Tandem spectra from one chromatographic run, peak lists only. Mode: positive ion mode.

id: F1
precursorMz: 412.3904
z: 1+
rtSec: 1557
395.3542(0.96)
394.3448(1.00)
380.2767(0.23)
376.3052(0.20)
368.3330(0.18)
354.3889(0.34)
352.3363(0.17)
335.2660(0.52)
309.1808(0.28)
273.1567(0.17)
END

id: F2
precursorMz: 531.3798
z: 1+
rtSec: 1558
514.2812(0.32)
513.3198(1.00)
499.1967(0.15)
488.3466(0.61)
475.1743(0.28)
473.3609(0.29)
471.2413(0.15)
443.4626(0.15)
411.3293(0.18)
239.1726(0.17)
END

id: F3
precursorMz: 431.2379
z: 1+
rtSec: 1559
413.2485(0.88)
353.2769(0.19)
335.1875(0.27)
320.9343(0.32)
311.1634(1.00)
309.2097(0.23)
237.1511(0.35)
233.0943(0.40)
205.0765(0.32)
117.0590(0.33)
END

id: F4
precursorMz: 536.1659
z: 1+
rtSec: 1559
415.0367(0.42)
359.0287(0.15)
344.9765(0.18)
299.0619(1.00)
281.0513(0.43)
223.0638(0.09)
221.0843(0.08)
167.0556(0.17)
149.0450(0.47)
117.0699(0.15)
END

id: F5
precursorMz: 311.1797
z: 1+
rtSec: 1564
293.3529(0.12)
233.1366(1.00)
219.1927(0.10)
207.1076(0.10)
205.1052(0.22)
193.0457(0.06)
181.0731(0.13)
167.0541(0.12)
155.1476(0.03)
105.0738(0.14)
END

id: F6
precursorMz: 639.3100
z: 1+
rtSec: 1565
639.3132(0.19)
583.2500(1.00)
582.2468(0.21)
527.1873(0.26)
526.1845(0.13)
395.0924(0.06)
394.0899(0.07)
393.0865(0.04)
338.0276(0.02)
117.0700(0.03)
END

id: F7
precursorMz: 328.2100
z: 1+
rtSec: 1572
310.3452(0.07)
310.3108(0.32)
298.3112(0.03)
267.2685(1.00)
210.0992(0.02)
208.1208(0.03)
105.0699(0.04)
105.0337(0.06)
95.0858(0.03)
91.0544(0.05)
END

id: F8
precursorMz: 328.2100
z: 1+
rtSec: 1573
311.2810(0.19)
310.3300(0.89)
298.3539(0.04)
293.3184(0.02)
268.2347(0.02)
267.2303(1.00)
250.2168(0.02)
209.1374(0.03)
208.1754(0.03)
206.1341(0.03)
END

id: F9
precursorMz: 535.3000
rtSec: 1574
527.0316(0.87)
518.4158(0.26)
517.4346(1.00)
499.5494(0.23)
489.4200(0.28)
477.3625(0.23)
415.2688(0.35)
341.2959(0.34)
327.2221(0.26)
295.2773(0.21)
END

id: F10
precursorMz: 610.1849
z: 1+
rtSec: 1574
418.9956(0.20)
400.9853(0.24)
355.0702(0.92)
299.0620(0.52)
285.0099(1.00)
281.0514(0.24)
239.0950(0.38)
221.0845(0.45)
167.0555(0.18)
149.0450(0.45)
END

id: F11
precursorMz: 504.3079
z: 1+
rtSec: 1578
487.3944(0.03)
486.3266(0.21)
472.3279(0.02)
461.2880(0.80)
448.2620(0.04)
444.1781(0.03)
443.2604(1.00)
431.2335(0.06)
310.1582(0.09)
END

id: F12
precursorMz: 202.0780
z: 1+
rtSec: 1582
186.9479(0.07)
185.0609(0.29)
184.0833(1.00)
160.9870(0.16)
160.1990(0.10)
142.9559(0.08)
141.9897(0.36)
141.0537(0.51)
115.0873(0.05)
101.9953(0.05)
END

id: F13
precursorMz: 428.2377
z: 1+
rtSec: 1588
411.4204(0.05)
410.4196(0.09)
369.3248(0.10)
319.0370(0.07)
309.3152(0.24)
248.1558(0.02)
234.1246(0.14)
233.0908(0.04)
232.1278(1.00)
181.0909(0.02)
END

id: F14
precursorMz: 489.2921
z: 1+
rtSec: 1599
472.3506(0.11)
471.3847(0.56)
453.4602(0.03)
445.2941(0.02)
433.2291(1.00)
431.3675(0.03)
417.3461(0.02)
415.2266(0.12)
359.2105(0.05)
351.2923(0.02)
END

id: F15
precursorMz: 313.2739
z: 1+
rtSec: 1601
295.2890(0.17)
257.2199(1.00)
239.1578(0.90)
221.2310(0.13)
137.0503(0.13)
123.1255(0.21)
109.0677(0.27)
97.0993(0.13)
95.0822(0.25)
81.0900(0.21)
END

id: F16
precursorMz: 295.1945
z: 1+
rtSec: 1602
277.1994(1.00)
259.2245(0.10)
253.2961(0.10)
249.2401(0.18)
235.2180(0.11)
217.1871(0.60)
193.2108(0.14)
183.2076(0.10)
167.1400(0.11)
123.1237(0.16)
END

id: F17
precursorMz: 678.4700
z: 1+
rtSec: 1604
661.4837(0.31)
660.4786(0.11)
618.4648(0.03)
580.4112(0.02)
558.2740(0.02)
537.5208(0.03)
491.4046(0.03)
422.3460(0.03)
184.8991(0.03)
184.0182(1.00)
END

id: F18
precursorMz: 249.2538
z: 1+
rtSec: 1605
232.1810(0.02)
231.2274(0.11)
193.1577(0.02)
132.0740(1.00)
118.1001(0.31)
END

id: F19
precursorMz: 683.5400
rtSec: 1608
666.3443(0.22)
665.4540(0.33)
647.4963(0.14)
638.3654(0.09)
625.5208(0.10)
624.5051(0.06)
429.0830(1.00)
427.1603(0.07)
355.1271(0.16)
341.0034(0.13)
END

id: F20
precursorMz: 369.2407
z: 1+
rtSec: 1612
351.3036(1.00)
333.2931(0.12)
326.9777(0.18)
313.2746(0.12)
311.1567(0.11)
310.2773(0.16)
309.2484(0.16)
295.2267(0.19)
281.1730(0.10)
249.2289(0.08)
END

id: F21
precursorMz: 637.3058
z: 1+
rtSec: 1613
637.3055(0.16)
581.2430(1.00)
525.1810(0.35)
469.1179(0.03)
393.0865(0.14)
337.0241(0.06)
184.0735(0.02)
END

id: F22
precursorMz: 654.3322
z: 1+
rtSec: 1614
638.4064(0.03)
637.3801(1.00)
636.7526(0.16)
635.5848(0.04)
623.5609(0.02)
598.4579(0.05)
597.4995(0.02)
596.4833(0.03)
END

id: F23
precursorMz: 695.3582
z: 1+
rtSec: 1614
676.9601(0.16)
663.3279(0.16)
597.4907(0.19)
575.5081(0.25)
557.4442(0.19)
357.1079(0.48)
356.1052(1.00)
277.1408(0.18)
276.1383(0.54)
184.0735(0.82)
END

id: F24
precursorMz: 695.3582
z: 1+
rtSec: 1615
678.4960(0.14)
677.4458(1.00)
676.5497(0.47)
637.4885(0.19)
635.5323(0.15)
597.5738(0.38)
575.5075(0.16)
571.4754(0.18)
356.1247(0.38)
276.2297(0.26)
END

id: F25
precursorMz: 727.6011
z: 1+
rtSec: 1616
668.4800(0.15)
667.4783(0.11)
607.5554(0.12)
544.4984(0.23)
544.4045(1.00)
543.4942(0.27)
543.4004(0.18)
247.0717(0.11)
184.0735(0.20)
146.9820(0.49)
END

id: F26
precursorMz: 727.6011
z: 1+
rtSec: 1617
710.4635(0.19)
709.4126(0.45)
691.4487(0.15)
669.5386(0.47)
668.5480(1.00)
667.5585(0.79)
629.6842(0.24)
628.7120(0.09)
607.3712(0.10)
544.5842(0.12)
END

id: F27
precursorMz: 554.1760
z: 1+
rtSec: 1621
537.4845(1.00)
536.5385(0.32)
535.5010(0.13)
519.3356(0.12)
298.1747(0.03)
297.1830(0.13)
296.1876(0.12)
295.2051(0.08)
221.1460(0.04)
207.0681(0.17)
END

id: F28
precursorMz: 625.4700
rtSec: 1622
607.4941(0.18)
551.3866(0.03)
505.4555(0.07)
449.4505(0.17)
387.3170(0.06)
369.2616(0.72)
351.3377(0.03)
313.1521(0.05)
295.8489(0.07)
295.1927(1.00)
END

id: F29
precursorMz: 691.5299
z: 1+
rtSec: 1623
674.5333(0.18)
673.4260(0.43)
573.5891(0.17)
453.3062(0.37)
435.2415(0.48)
380.3349(0.26)
379.2553(1.00)
378.2918(0.19)
184.0296(0.12)
END

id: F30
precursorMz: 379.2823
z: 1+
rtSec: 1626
362.1698(0.12)
361.2920(1.00)
343.3383(0.08)
337.3255(0.03)
333.3673(0.07)
323.3248(0.05)
321.2782(0.04)
319.2886(0.06)
291.3595(0.04)
239.2811(0.05)
END

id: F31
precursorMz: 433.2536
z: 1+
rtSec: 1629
415.3200(0.17)
320.9133(0.06)
313.1963(0.07)
311.1691(0.41)
309.2771(0.05)
235.7573(0.05)
235.1398(1.00)
193.0877(0.06)
131.0478(0.17)
117.0512(0.05)
END

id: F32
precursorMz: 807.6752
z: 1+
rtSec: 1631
790.5837(0.17)
789.7003(0.59)
749.7163(0.12)
748.6129(1.00)
747.6266(0.20)
720.6360(0.41)
719.5652(0.11)
709.7399(0.24)
702.5320(0.09)
551.4744(0.59)
END

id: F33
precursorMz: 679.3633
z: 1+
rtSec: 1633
352.2295(0.03)
351.2274(0.04)
186.0782(0.13)
185.0773(0.22)
184.0736(1.00)
END

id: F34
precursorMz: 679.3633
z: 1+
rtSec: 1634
663.6022(0.20)
662.5001(0.57)
661.8288(0.16)
622.5790(0.14)
621.4800(0.13)
580.5179(0.08)
352.3093(0.08)
351.3163(0.27)
185.0341(0.27)
184.0496(1.00)
END

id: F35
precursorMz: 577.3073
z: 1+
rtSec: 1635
569.0139(0.25)
560.4144(0.14)
559.4399(1.00)
558.4835(0.38)
536.5330(0.19)
519.3851(0.14)
517.4134(0.13)
457.2479(0.10)
321.2688(0.17)
184.1248(0.13)
END

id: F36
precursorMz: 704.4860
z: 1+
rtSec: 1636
687.4876(0.04)
686.5231(0.09)
685.8075(0.02)
646.5247(0.02)
644.6114(0.02)
185.1093(0.04)
184.0568(1.00)
END

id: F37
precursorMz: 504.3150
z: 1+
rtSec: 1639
487.3678(1.00)
486.4572(0.23)
485.3844(0.05)
469.3434(0.03)
461.2911(0.23)
443.2788(0.31)
442.2847(0.03)
378.2618(0.04)
377.2393(0.05)
361.1348(0.16)
END

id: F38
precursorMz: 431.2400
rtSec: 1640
413.2532(1.00)
353.2015(0.49)
320.9388(0.41)
311.2351(0.40)
309.1688(0.30)
247.2239(0.25)
237.1017(0.87)
235.1682(0.33)
207.0768(0.34)
117.0281(0.85)
END

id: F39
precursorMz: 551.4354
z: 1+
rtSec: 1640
331.2156(0.09)
313.2054(1.00)
295.1946(0.68)
185.0772(0.03)
184.0735(0.15)
117.0699(0.03)
104.1072(0.07)
END

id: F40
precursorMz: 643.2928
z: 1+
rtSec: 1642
626.5294(0.17)
625.5530(1.00)
624.7134(0.09)
615.6614(0.11)
585.3959(0.21)
583.3804(0.09)
545.5543(0.12)
531.5506(0.19)
460.4872(0.17)
387.1821(0.43)
END

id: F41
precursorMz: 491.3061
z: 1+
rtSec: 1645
483.1070(0.16)
474.3021(0.20)
473.3994(1.00)
456.4164(0.09)
455.5042(0.13)
435.4258(0.10)
433.4435(0.13)
431.3159(0.11)
417.4434(0.06)
351.2798(0.12)
END

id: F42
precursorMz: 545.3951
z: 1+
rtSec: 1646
528.4677(0.40)
527.4322(1.00)
526.4359(0.09)
510.3761(0.19)
499.4777(0.09)
489.3275(0.09)
487.4825(0.20)
486.4308(0.17)
485.3253(0.18)
459.3811(0.09)
END

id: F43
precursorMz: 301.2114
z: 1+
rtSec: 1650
284.2535(0.66)
283.2263(1.00)
273.2801(0.11)
265.2602(0.07)
255.1579(0.11)
243.1243(0.09)
241.2628(0.12)
240.2267(0.06)
231.2355(0.07)
175.0504(0.06)
END

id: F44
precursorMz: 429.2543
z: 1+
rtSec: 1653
411.3633(0.50)
373.2549(0.57)
370.3201(0.13)
369.3392(0.23)
351.2319(0.22)
341.0831(1.00)
318.9847(0.66)
309.2950(0.24)
221.0973(0.20)
207.1736(0.22)
END

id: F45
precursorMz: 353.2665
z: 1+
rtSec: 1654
336.4187(0.08)
335.3357(1.00)
317.3857(0.24)
309.3368(0.10)
295.3379(0.08)
293.1942(0.10)
165.2159(0.07)
151.1096(0.12)
137.1081(0.06)
123.1236(0.11)
END

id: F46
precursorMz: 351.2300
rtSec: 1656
351.2328(1.00)
333.3136(0.57)
315.2458(0.09)
309.2344(0.06)
295.1182(0.06)
293.2560(0.25)
291.2720(0.06)
273.1079(0.04)
231.2199(0.03)
109.0528(0.04)
END

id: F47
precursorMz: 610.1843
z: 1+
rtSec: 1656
418.9961(0.09)
415.0371(0.11)
400.9853(0.10)
355.0706(1.00)
299.0623(0.23)
285.0101(0.26)
281.0515(0.11)
239.0953(0.19)
221.0847(0.24)
149.0452(0.15)
END

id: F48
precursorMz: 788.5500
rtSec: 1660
603.5356(0.12)
419.2311(0.04)
371.2176(0.05)
185.0772(0.04)
184.0735(1.00)
177.1122(0.05)
133.0860(0.16)
117.0910(0.02)
END

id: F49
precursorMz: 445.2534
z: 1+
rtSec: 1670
429.0917(1.00)
427.2530(0.76)
389.2109(0.32)
367.2955(0.21)
327.2613(0.30)
325.2913(0.27)
309.1307(0.61)
237.0858(0.70)
221.0841(0.76)
207.0747(0.39)
END

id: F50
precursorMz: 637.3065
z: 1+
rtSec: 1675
637.3032(0.11)
581.2430(1.00)
525.1811(0.40)
469.1174(0.05)
393.0867(0.19)
337.0240(0.08)
184.0734(0.03)
END

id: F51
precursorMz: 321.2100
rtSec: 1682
321.2107(1.00)
303.2675(0.01)
243.1169(0.01)
217.1012(0.01)
137.1327(0.01)
135.1172(0.01)
123.1170(0.01)
109.1013(0.01)
95.0858(0.01)
END

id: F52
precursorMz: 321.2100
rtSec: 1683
304.2113(0.15)
303.2379(1.00)
285.2604(0.10)
275.2876(0.10)
243.1436(0.11)
237.2435(0.16)
195.1157(0.19)
193.0706(0.09)
163.1198(0.08)
137.1514(0.08)
END

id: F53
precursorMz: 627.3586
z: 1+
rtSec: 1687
610.3394(1.00)
609.4623(0.54)
595.4918(0.05)
591.6342(0.06)
569.5313(0.11)
567.3290(0.09)
564.7932(0.06)
551.4331(0.08)
507.4455(0.13)
345.2610(0.60)
END

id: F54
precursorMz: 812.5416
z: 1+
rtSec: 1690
812.5353(0.18)
794.4855(0.08)
753.6304(0.05)
725.5585(1.00)
714.6917(0.45)
645.6693(0.06)
627.5867(0.49)
605.6152(0.94)
207.9069(0.85)
184.0089(0.06)
END

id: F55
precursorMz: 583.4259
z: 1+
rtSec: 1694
566.3776(0.72)
565.3883(1.00)
564.5154(0.30)
547.3312(0.16)
541.3755(0.19)
527.3207(0.52)
526.3165(0.17)
525.4373(0.33)
498.3749(0.22)
497.3704(0.16)
END

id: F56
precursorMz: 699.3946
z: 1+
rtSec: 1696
682.5035(0.32)
681.5907(0.56)
680.8599(0.27)
641.4772(0.36)
639.3638(0.29)
625.4953(0.23)
601.6710(0.51)
600.6058(0.46)
584.5020(1.00)
417.2643(0.30)
END

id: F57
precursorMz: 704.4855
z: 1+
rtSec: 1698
687.5637(0.04)
686.6077(0.11)
685.8942(0.03)
646.5413(0.02)
563.5636(0.03)
185.0447(0.04)
184.0471(1.00)
END

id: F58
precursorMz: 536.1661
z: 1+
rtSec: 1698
415.0370(0.44)
359.0289(0.16)
344.9767(0.18)
299.0621(1.00)
281.0515(0.45)
223.0637(0.08)
221.0844(0.09)
167.0556(0.16)
149.0451(0.45)
117.0701(0.10)
END

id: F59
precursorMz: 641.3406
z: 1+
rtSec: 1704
623.4385(0.13)
521.3318(0.39)
519.2550(0.11)
503.3127(0.11)
501.2294(0.38)
401.2101(1.00)
399.2401(0.25)
397.2260(0.14)
313.1121(0.65)
193.0725(0.86)
END

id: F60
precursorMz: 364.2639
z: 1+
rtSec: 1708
347.3308(0.06)
346.3009(0.17)
345.3802(0.04)
305.2242(0.07)
248.1331(0.06)
247.0738(0.08)
246.1989(1.00)
245.2565(0.07)
244.1975(0.21)
120.1341(0.03)
END

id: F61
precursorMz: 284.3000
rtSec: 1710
284.3002(0.68)
267.1375(0.09)
266.2235(1.00)
248.2279(0.21)
228.2387(0.06)
224.2033(0.05)
214.2249(0.06)
200.2262(0.05)
186.2208(0.03)
171.1570(0.03)
END

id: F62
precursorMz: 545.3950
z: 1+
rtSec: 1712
528.4599(0.49)
527.4435(1.00)
526.5289(0.14)
513.5192(0.11)
510.2915(0.11)
509.4175(0.16)
487.3552(0.17)
485.4141(0.09)
459.3108(0.08)
425.1793(0.14)
END

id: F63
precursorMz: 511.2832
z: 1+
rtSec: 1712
184.0739(0.05)
142.9386(1.00)
117.0700(0.03)
105.1103(0.05)
104.1072(0.24)
END

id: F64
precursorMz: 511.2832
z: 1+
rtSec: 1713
494.4422(0.10)
493.2892(0.34)
479.3710(0.03)
467.3297(0.04)
455.3675(0.04)
453.4153(0.03)
451.3561(0.06)
423.4226(0.06)
323.2030(0.03)
142.8536(1.00)
END

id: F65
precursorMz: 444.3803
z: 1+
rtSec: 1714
427.2897(0.51)
426.3498(1.00)
412.3960(0.08)
409.3651(0.08)
408.4178(0.09)
386.2812(0.09)
384.3808(0.67)
325.3993(0.19)
324.3902(0.15)
323.2091(0.18)
END

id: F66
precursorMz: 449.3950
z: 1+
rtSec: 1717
433.1353(0.11)
432.2977(0.32)
431.3801(1.00)
413.4974(0.18)
393.1305(0.42)
389.4182(0.16)
361.2128(0.11)
331.3273(0.09)
255.2481(0.13)
239.1810(0.11)
END

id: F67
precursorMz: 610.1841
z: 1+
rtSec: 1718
418.9961(0.08)
415.0371(0.09)
400.9856(0.09)
355.0707(1.00)
299.0624(0.21)
285.0102(0.28)
281.0518(0.10)
239.0954(0.17)
221.0847(0.24)
149.0452(0.16)
END

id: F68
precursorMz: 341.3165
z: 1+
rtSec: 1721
324.2813(0.14)
323.2188(1.00)
299.2553(0.24)
285.3490(0.22)
281.2211(0.36)
267.2722(0.11)
257.1709(0.08)
237.1371(0.12)
221.1631(0.17)
219.1513(0.15)
END

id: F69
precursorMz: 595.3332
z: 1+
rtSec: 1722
578.4464(0.61)
577.4277(1.00)
539.3732(0.11)
537.4208(0.24)
535.5196(0.14)
521.4427(0.10)
511.5133(0.26)
510.4052(0.43)
465.3926(0.10)
457.4173(0.11)
END

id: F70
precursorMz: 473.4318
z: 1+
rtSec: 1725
456.3499(0.37)
455.3565(1.00)
437.4588(0.16)
417.2515(0.47)
415.5012(0.14)
413.3368(0.21)
353.3536(0.15)
335.2648(0.18)
307.2911(0.14)
279.2022(0.26)
END

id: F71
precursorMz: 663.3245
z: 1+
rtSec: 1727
645.5097(1.00)
644.4677(0.10)
607.4248(0.47)
605.3970(0.08)
603.4075(0.09)
551.4709(0.08)
522.4818(0.13)
381.2297(0.13)
END

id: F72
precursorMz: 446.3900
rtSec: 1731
446.3837(0.51)
430.1357(1.00)
429.3059(0.27)
428.3466(0.74)
386.2472(0.07)
342.2179(0.14)
328.2656(0.08)
324.2505(0.12)
221.1898(0.07)
208.1269(0.07)
END

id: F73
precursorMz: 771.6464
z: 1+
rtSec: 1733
754.5848(0.43)
753.6174(1.00)
728.5872(0.23)
713.5587(0.15)
712.5984(0.24)
711.5264(0.27)
651.5012(0.20)
630.5442(0.72)
489.3124(0.22)
184.1127(0.18)
END

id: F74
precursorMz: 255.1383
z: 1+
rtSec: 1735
238.2284(0.29)
237.2239(1.00)
236.2329(0.14)
219.1489(0.15)
209.1697(0.13)
202.2603(0.05)
201.1656(0.06)
196.1839(0.04)
167.1644(0.06)
161.0696(0.07)
END

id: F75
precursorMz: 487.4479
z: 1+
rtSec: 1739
470.3069(0.09)
469.2675(0.10)
445.3069(1.00)
427.3698(0.05)
361.1912(0.04)
334.3771(0.03)
228.1438(0.02)
END

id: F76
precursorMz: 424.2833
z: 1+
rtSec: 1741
422.3054(0.23)
407.2786(0.06)
406.3361(0.22)
405.3947(0.05)
378.2959(0.13)
310.1680(0.04)
282.1144(0.11)
266.1204(0.34)
265.1351(0.13)
237.1009(1.00)
END

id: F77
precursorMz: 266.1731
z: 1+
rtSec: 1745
249.1744(0.16)
248.2039(1.00)
247.2335(0.40)
220.2104(0.12)
206.1068(0.11)
194.2478(0.05)
166.2053(0.06)
154.1476(0.06)
140.1435(0.06)
136.0412(0.06)
END

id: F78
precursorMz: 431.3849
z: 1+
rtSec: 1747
413.3194(0.54)
353.2643(0.13)
343.0632(0.19)
320.9800(0.17)
312.3545(1.00)
311.2541(0.71)
293.1567(0.39)
244.1855(0.39)
209.1174(0.16)
207.1076(0.20)
END

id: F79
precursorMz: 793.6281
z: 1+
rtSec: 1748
776.5101(0.14)
775.5391(0.80)
757.4894(0.17)
749.7175(0.11)
733.6730(0.14)
695.6044(0.20)
608.6190(1.00)
607.6378(0.35)
606.6282(0.34)
511.3414(0.12)
END

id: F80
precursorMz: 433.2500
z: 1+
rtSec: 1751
415.3378(0.45)
355.2493(1.00)
337.2316(0.25)
313.2888(0.12)
311.2731(0.24)
259.1947(0.11)
233.1167(0.14)
219.1333(0.22)
207.1165(0.39)
117.0625(0.47)
END

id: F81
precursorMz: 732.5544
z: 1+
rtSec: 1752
715.5167(0.07)
714.5547(0.13)
713.7715(0.03)
673.4973(0.02)
672.4871(0.02)
647.4680(0.02)
591.7072(0.02)
547.4270(0.03)
184.9712(0.04)
184.0641(1.00)
END

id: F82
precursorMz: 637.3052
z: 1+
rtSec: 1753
637.3083(0.18)
581.2419(1.00)
525.1803(0.36)
469.1172(0.04)
393.0865(0.15)
353.1882(0.05)
337.0243(0.06)
184.0736(0.02)
END

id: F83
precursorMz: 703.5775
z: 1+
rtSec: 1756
695.2379(0.05)
686.3615(0.09)
685.5408(0.26)
668.4369(0.02)
645.6149(0.02)
643.4459(0.03)
365.2822(0.05)
364.3217(0.06)
184.0571(1.00)
END

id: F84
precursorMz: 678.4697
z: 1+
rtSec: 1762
661.5145(0.36)
660.4053(0.21)
643.3278(0.03)
620.5025(0.04)
618.5955(0.06)
537.5427(0.03)
276.1357(0.10)
258.0653(0.04)
184.8153(0.03)
184.0341(1.00)
END

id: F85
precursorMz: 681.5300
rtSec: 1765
681.5381(0.13)
594.4277(1.00)
511.2962(0.04)
510.3705(0.24)
221.1384(0.03)
185.0763(0.04)
184.0737(0.16)
177.1126(0.12)
133.0862(0.25)
102.1278(0.05)
END

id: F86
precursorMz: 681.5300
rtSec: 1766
673.6364(0.03)
673.0251(0.14)
664.5166(0.04)
663.3958(0.13)
623.4488(0.02)
621.4216(0.03)
596.3281(0.03)
594.5177(1.00)
583.6120(0.02)
547.0908(0.03)
END

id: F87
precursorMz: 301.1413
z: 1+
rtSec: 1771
283.2305(1.00)
273.2657(0.15)
271.3035(0.12)
270.1999(0.14)
245.2078(0.12)
241.0997(0.14)
240.2995(0.26)
227.1652(0.11)
219.2304(0.08)
209.1060(0.08)
END

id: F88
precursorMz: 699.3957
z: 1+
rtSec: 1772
682.4156(0.44)
681.3782(1.00)
664.5403(0.23)
663.4153(0.24)
641.5427(0.31)
640.7239(0.27)
639.5526(0.31)
614.4398(0.16)
601.5627(0.54)
600.6444(0.42)
END

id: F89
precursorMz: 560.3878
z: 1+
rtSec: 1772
501.2964(0.03)
466.2164(0.09)
419.3521(0.36)
352.1382(0.07)
351.1375(0.06)
117.0705(0.03)
105.0340(0.07)
104.1075(0.03)
102.1280(1.00)
95.0858(0.03)
END

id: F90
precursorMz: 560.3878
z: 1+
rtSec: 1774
543.4427(0.35)
542.5599(0.40)
541.6808(0.08)
525.4436(0.15)
524.5573(0.08)
502.4285(0.08)
500.4676(0.09)
466.3906(0.08)
441.3462(0.07)
419.4172(1.00)
END

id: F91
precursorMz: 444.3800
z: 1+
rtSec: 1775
427.2708(0.68)
426.3310(1.00)
409.3124(0.13)
384.3595(0.14)
325.3352(0.24)
324.3433(0.17)
323.4036(0.19)
318.3515(0.23)
311.3197(0.14)
180.1123(0.30)
END

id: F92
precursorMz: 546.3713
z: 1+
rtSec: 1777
529.4157(1.00)
528.4315(0.46)
527.6451(0.10)
511.4277(0.18)
488.4188(0.09)
487.4064(0.12)
486.3671(0.07)
461.3812(0.08)
459.3493(0.07)
442.2304(0.06)
END

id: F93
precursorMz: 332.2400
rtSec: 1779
315.1794(0.43)
314.2875(1.00)
313.3741(0.08)
312.3815(0.05)
297.2670(0.09)
290.2573(0.04)
272.1989(0.04)
258.2241(0.03)
255.1754(0.05)
241.2447(0.03)
END

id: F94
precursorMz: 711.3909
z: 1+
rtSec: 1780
694.5088(0.19)
693.4557(0.78)
692.5061(0.18)
653.4098(1.00)
651.3809(0.18)
637.4106(0.34)
613.6747(0.37)
595.4266(0.15)
591.4492(0.20)
367.2684(0.20)
END

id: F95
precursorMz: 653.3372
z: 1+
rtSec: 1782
635.4169(0.17)
621.4466(0.06)
598.3319(0.06)
597.3281(1.00)
595.4802(0.09)
594.5083(0.07)
541.3030(0.03)
533.4307(0.05)
447.2722(0.06)
367.2617(0.05)
END

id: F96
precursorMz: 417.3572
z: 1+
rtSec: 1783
400.2179(0.11)
399.3222(1.00)
398.3855(0.08)
381.2917(0.32)
361.2005(0.58)
307.3319(0.11)
297.2297(0.10)
167.0405(0.94)
149.0021(0.20)
131.0170(0.14)
END

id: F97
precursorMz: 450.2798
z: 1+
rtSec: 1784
433.3018(0.28)
432.3908(0.26)
431.4631(0.05)
415.2873(0.44)
365.1694(0.03)
337.3217(0.03)
311.2540(0.03)
207.9047(0.06)
207.1171(1.00)
117.0961(0.04)
END

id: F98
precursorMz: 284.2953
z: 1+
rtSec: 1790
267.2767(0.31)
266.3022(1.00)
254.2809(0.07)
248.2547(0.14)
242.1042(0.10)
228.1667(0.07)
225.2693(0.09)
224.2076(0.31)
199.1070(0.05)
184.0038(0.05)
END

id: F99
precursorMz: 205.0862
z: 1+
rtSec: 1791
201.1219(0.13)
199.1739(0.19)
188.0342(0.20)
163.0665(0.21)
149.1642(1.00)
145.0909(0.17)
135.1762(0.41)
123.1073(0.19)
121.1488(0.19)
107.0980(0.13)
END

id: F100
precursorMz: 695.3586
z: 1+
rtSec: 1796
597.4803(0.02)
575.5020(0.03)
184.0734(0.06)
102.1279(1.00)
END

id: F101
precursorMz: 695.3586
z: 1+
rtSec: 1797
677.4556(0.75)
676.5600(0.22)
659.3126(0.21)
637.2979(1.00)
635.5101(0.37)
597.6174(0.63)
594.4572(0.34)
575.4208(0.23)
571.6226(0.23)
387.2254(0.31)
END

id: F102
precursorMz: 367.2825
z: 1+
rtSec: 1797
350.3328(0.08)
349.3141(1.00)
321.3880(0.07)
309.2642(0.06)
307.2430(0.14)
265.2081(0.06)
207.1132(0.06)
151.1926(0.07)
123.1163(0.07)
109.1157(0.06)
END

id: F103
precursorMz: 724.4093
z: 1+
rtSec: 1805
626.5219(0.64)
625.5177(0.78)
609.4390(0.27)
604.5386(0.82)
603.5355(0.96)
184.0734(0.62)
164.0089(0.33)
146.9821(0.65)
120.9663(1.00)
95.0855(0.36)
END

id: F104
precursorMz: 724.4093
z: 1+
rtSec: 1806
707.4961(0.23)
706.5021(0.51)
705.6050(0.30)
681.5847(0.25)
664.5466(0.12)
637.4706(0.18)
626.6287(0.67)
625.6481(1.00)
603.6467(0.13)
599.6686(0.16)
END

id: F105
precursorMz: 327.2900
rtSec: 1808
309.2765(1.00)
282.3248(0.21)
271.2678(0.79)
253.3009(0.47)
250.9957(0.18)
249.0916(0.20)
207.1092(0.21)
123.1407(0.20)
105.1158(0.14)
95.0973(0.17)
END

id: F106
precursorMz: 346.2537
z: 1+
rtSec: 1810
329.1546(0.24)
328.2698(0.48)
311.1820(0.18)
310.3760(0.15)
262.2100(0.04)
255.1924(0.23)
254.1750(1.00)
207.0767(0.08)
143.1244(0.07)
130.9995(0.06)
END

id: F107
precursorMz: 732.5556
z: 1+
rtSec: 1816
732.5544(0.18)
715.5638(0.10)
714.4789(0.12)
674.6698(0.03)
673.8164(0.03)
672.4069(0.04)
656.5537(0.03)
647.3256(0.05)
547.4010(0.02)
184.0189(1.00)
END

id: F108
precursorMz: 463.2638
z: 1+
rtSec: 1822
446.1846(0.28)
445.4063(0.67)
444.4029(0.18)
407.1891(0.44)
385.2517(0.32)
297.1114(0.22)
269.1276(1.00)
255.1042(0.35)
193.0451(0.28)
117.0291(0.35)
END

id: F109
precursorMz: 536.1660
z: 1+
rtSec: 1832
415.0370(0.45)
359.0292(0.16)
344.9770(0.18)
299.0623(1.00)
281.0516(0.47)
223.0639(0.08)
221.0844(0.09)
167.0558(0.18)
149.0451(0.45)
117.0701(0.19)
END

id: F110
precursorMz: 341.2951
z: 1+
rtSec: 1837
324.2481(0.12)
323.2410(1.00)
299.3292(0.14)
285.2216(0.15)
281.1646(0.34)
267.1962(0.23)
223.1122(0.14)
221.0909(0.18)
219.1451(0.14)
209.0393(0.18)
END

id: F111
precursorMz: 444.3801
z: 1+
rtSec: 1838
427.3624(0.81)
426.4124(1.00)
389.3997(0.14)
388.4509(0.19)
384.3535(0.34)
347.2640(0.17)
318.3883(0.16)
309.3174(0.13)
300.3659(0.21)
180.2207(0.18)
END

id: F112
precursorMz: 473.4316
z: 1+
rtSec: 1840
456.3541(0.30)
455.3074(1.00)
427.3787(0.11)
417.2523(0.36)
413.3595(0.28)
382.3046(0.22)
347.2922(0.11)
279.1276(0.33)
278.2432(0.16)
237.1604(0.13)
END

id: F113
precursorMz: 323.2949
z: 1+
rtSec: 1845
323.2916(0.71)
305.2842(0.54)
155.1070(0.35)
151.1484(0.62)
137.1327(0.69)
123.1171(0.89)
113.0600(0.73)
111.1172(0.34)
109.1014(1.00)
95.0858(0.69)
END

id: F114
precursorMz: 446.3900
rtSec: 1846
430.1427(0.78)
429.2698(0.71)
428.3018(1.00)
411.3634(0.13)
386.3453(0.13)
369.2997(0.10)
350.3086(0.10)
348.3222(0.11)
320.2860(0.12)
226.2366(0.12)
END

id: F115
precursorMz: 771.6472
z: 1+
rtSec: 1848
630.5607(0.06)
599.4687(0.05)
488.2171(0.06)
487.2334(0.06)
227.1996(0.06)
193.1012(0.08)
192.7964(0.04)
185.0771(0.09)
184.0737(1.00)
117.0700(0.07)
END

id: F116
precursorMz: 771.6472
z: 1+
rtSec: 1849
754.3876(0.32)
753.4949(1.00)
735.3932(0.21)
727.3875(0.17)
713.5328(0.20)
712.6141(0.26)
686.3187(0.16)
673.6255(0.22)
630.5724(0.61)
184.0604(0.32)
END

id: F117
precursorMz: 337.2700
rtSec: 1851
320.2917(0.08)
319.2589(1.00)
307.2614(0.28)
301.3243(0.31)
281.1751(0.09)
277.0848(0.10)
259.2287(0.13)
225.1412(0.10)
179.1219(0.08)
123.1140(0.08)
END

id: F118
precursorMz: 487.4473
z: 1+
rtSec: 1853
470.2556(0.69)
469.3307(1.00)
445.2561(0.56)
431.2184(0.29)
427.2766(0.18)
409.1523(0.24)
361.1851(0.16)
353.2303(0.15)
321.1141(0.36)
207.0612(0.15)
END

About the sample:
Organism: Homo sapiens
Acquired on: LTQ Orbitrap Velos
Treatment: icMERS-CoV infection
Material: primary human airway epithelial cells
Method: lipidomics, positive mode, LC-MS/MS, LTQ Orbitrap Velos
Time: 48 h
Extract: MPLEx chloroform/methanol, lipid phase
Data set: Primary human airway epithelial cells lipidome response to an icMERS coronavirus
